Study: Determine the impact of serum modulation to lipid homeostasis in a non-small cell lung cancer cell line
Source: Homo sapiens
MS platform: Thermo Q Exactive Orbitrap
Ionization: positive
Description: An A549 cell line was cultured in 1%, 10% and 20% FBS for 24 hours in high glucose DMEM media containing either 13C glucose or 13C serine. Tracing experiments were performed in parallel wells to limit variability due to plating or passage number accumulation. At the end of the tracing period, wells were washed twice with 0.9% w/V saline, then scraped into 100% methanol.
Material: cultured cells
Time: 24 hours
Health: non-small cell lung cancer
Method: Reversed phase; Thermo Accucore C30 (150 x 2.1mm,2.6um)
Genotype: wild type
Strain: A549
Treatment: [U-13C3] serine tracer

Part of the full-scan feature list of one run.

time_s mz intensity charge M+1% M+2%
1192 806.605 1.9e5 1 58 -
1192 743.623 1.2e5 - - -
1193 799.641 6.0e5 1 25 -
1193 676.532 4.6e5 1 35 -
1193 368.320 3.9e5 1 27 -
1193 1278.331 1.5e5 1 117 -
1193 647.669 1.3e5 - - -
1193 512.379 9.6e4 - - -
1193 659.552 8.7e4 - - -
1193 497.259 8.7e4 - - -
1194 527.504 5.7e5 1 27 -
1194 1255.079 2.8e5 1 96 51
1194 1229.063 2.6e5 1 85 -
1194 742.619 1.8e5 - - -
1194 1224.108 1.7e5 1 66 -
1194 1250.124 1.7e5 1 81 -
1194 544.530 1.5e5 - - -
1194 688.587 1.4e5 - - -
1194 1122.772 1.0e5 - - -
1194 595.529 5.8e5 1 43 -
1194 620.565 4.2e5 1 42 -
1194 332.320 3.7e5 - - -
1194 654.597 2.6e5 - - -
1194 509.493 2.3e5 - - -
1194 549.486 2.1e5 1 55 -
1194 854.663 1.5e5 1 47 -
1194 649.454 1.5e5 - - -
1194 676.473 1.1e5 - - -
1194 1144.007 9.2e4 1 109 -
1194 724.609 9.2e4 - - -
1194 694.327 9.1e4 - - -
1195 1155.045 4.7e5 1 80 37
1195 569.513 4.5e5 1 44 -
1195 1201.990 1.6e5 1 80 -
1195 1228.005 1.1e5 1 85 -
1195 659.483 1.1e5 - - -
1195 802.572 9.3e4 - - -
1195 580.585 8.1e4 - - -
1196 720.634 2.7e5 1 52 -
1196 746.649 1.8e5 1 56 -
